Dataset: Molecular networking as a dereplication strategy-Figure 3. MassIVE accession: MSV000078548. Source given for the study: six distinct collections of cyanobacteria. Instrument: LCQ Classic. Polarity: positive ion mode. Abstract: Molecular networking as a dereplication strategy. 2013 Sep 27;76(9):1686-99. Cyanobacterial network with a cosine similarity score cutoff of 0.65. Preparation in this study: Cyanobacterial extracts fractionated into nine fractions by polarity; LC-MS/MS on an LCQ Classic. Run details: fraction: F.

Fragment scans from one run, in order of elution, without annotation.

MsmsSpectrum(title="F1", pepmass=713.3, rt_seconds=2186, peaks=[(517.2,2),(534.1,5),(535.2,85),(536.2,25),(685.2,11),(686.2,8),(713.2,100)])

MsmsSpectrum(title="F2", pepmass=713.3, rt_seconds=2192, peaks=[(534.2,5),(535.2,89),(536.3,27),(685.2,14),(686.3,8),(713.2,100)])

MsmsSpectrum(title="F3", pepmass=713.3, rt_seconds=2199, peaks=[(507.3,2),(517.2,2),(534.4,3),(535.2,100),(536.3,20),(685.2,19),(686.3,9),(713.2,85)])

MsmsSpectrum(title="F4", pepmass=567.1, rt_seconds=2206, peaks=[(172.9,7),(180.5,6),(220.4,8),(226.8,7),(230.9,6),(236.9,6),(260.9,5),(265.1,5),(273.1,8),(277.1,5),(279.0,5),(291.1,5),(305.1,5),(331.0,9),(341.1,5),(345.0,7),(359.2,5),(361.1,7),(362.5,6),(375.1,12),(393.1,5),(409.0,5),(411.4,7),(414.3,7),(427.3,8),(447.1,5),(457.2,7),(465.3,6),(467.3,8),(470.8,7),(474.9,13),(493.2,5),(509.2,8),(531.0,12),(549.3,100),(550.0,5)])

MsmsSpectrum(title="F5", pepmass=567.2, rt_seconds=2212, peaks=[(206.0,6),(206.9,6),(209.0,12),(210.9,6),(221.2,9),(223.0,7),(231.2,7),(232.7,8),(236.2,6),(253.1,6),(279.0,14),(281.0,6),(293.3,7),(295.2,7),(318.8,7),(331.0,9),(343.1,15),(360.9,8),(364.1,9),(369.2,10),(391.0,5),(397.1,12),(399.0,10),(401.1,13),(409.0,11),(410.8,7),(424.9,9),(427.0,10),(428.9,6),(457.3,6),(467.1,9),(475.0,9),(507.6,6),(531.2,14),(549.2,100),(567.1,21)])

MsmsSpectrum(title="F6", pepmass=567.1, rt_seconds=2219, peaks=[(170.9,6),(193.0,4),(194.9,8),(211.1,5),(229.0,4),(234.9,5),(246.8,6),(270.9,5),(273.2,4),(277.0,8),(301.1,5),(319.4,4),(327.1,4),(335.1,4),(361.0,12),(367.3,5),(374.9,6),(383.0,6),(399.3,10),(409.1,6),(411.1,10),(413.3,9),(414.9,7),(426.8,4),(438.4,6),(460.7,5),(475.1,17),(477.2,5),(479.3,5),(482.8,14),(493.1,4),(508.5,7),(525.1,5),(530.9,6),(549.2,100),(567.2,11)])

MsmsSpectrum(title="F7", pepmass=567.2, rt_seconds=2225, peaks=[(171.0,9),(178.5,7),(185.0,9),(190.9,12),(210.9,13),(213.0,8),(223.1,7),(237.0,12),(259.0,5),(261.1,7),(266.8,5),(279.0,9),(301.0,9),(315.1,7),(329.2,6),(331.2,9),(346.9,5),(375.2,8),(386.9,6),(396.7,7),(401.2,9),(413.0,19),(414.2,5),(423.0,5),(427.1,25),(428.3,5),(441.1,11),(457.2,5),(474.9,21),(483.1,21),(511.1,9),(531.2,12),(533.2,7),(549.2,100),(552.2,8),(567.2,10)])

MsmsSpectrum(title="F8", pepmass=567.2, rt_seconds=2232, peaks=[(171.2,6),(181.0,6),(184.0,9),(186.8,4),(196.4,4),(218.4,5),(220.9,11),(234.9,6),(238.6,7),(249.9,6),(261.1,6),(265.0,5),(276.9,10),(284.9,5),(294.9,5),(318.0,8),(343.3,7),(347.0,8),(361.1,11),(401.2,11),(408.9,6),(411.3,6),(425.5,6),(427.2,13),(429.3,18),(437.2,6),(441.5,4),(455.0,8),(467.1,6),(469.2,5),(475.1,10),(493.1,6),(510.2,4),(531.2,5),(549.2,100),(567.2,8)])

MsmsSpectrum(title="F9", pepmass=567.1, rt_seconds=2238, peaks=[(183.1,6),(225.0,6),(236.9,5),(247.3,9),(253.2,8),(253.9,5),(261.2,6),(275.2,8),(291.0,6),(307.2,9),(316.9,5),(319.1,6),(320.9,5),(327.0,6),(340.3,6),(343.0,12),(347.1,10),(349.2,5),(357.3,6),(361.2,5),(384.7,12),(413.2,6),(415.2,5),(427.0,14),(429.1,8),(440.8,6),(444.9,16),(469.3,8),(475.0,16),(483.1,7),(497.1,10),(511.5,5),(521.2,10),(531.3,16),(549.3,100),(567.3,7)])

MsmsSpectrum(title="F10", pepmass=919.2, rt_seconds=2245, peaks=[(471.1,100),(517.1,14),(603.2,8),(663.1,9),(859.3,6),(917.6,3),(919.3,15)])

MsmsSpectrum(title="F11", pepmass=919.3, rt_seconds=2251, peaks=[(411.0,3),(471.1,100),(517.1,12),(603.1,5),(663.3,2),(859.3,3),(919.3,17)])

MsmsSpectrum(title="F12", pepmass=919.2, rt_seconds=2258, peaks=[(321.0,2),(411.0,4),(471.0,100),(517.2,16),(663.1,4),(859.3,9),(919.3,13)])

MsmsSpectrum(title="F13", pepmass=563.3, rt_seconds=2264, peaks=[(449.2,1),(464.0,1),(517.3,3),(518.3,1),(535.2,11),(536.3,5),(563.2,100)])

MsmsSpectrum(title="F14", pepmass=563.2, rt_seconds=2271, peaks=[(517.2,1),(518.3,1),(535.3,12),(536.2,3),(548.2,1),(549.3,1),(563.2,100)])

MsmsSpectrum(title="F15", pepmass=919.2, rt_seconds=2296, peaks=[(313.3,3),(317.8,3),(319.6,2),(346.7,3),(424.9,3),(471.0,100),(517.2,17),(603.2,4),(621.0,2),(641.2,2),(663.2,20),(664.3,2),(692.9,3),(742.0,2),(823.2,2),(859.3,20),(875.3,3),(883.3,4),(886.3,4),(891.1,4),(901.4,9),(917.4,5),(919.3,33)])

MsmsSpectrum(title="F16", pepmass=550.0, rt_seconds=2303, peaks=[(170.4,3),(174.8,6),(196.2,4),(224.6,4),(227.6,3),(240.9,4),(255.1,5),(263.5,5),(286.6,6),(291.1,4),(293.5,4),(295.0,6),(303.2,7),(307.0,4),(313.0,3),(327.0,4),(334.9,4),(342.8,6),(347.0,5),(361.5,7),(385.2,4),(389.2,4),(427.2,3),(439.2,4),(457.1,7),(458.1,100),(479.1,5),(493.0,10),(494.4,4),(520.9,4),(531.2,4),(532.2,6),(533.4,3),(534.3,3),(535.1,12),(550.4,19)])
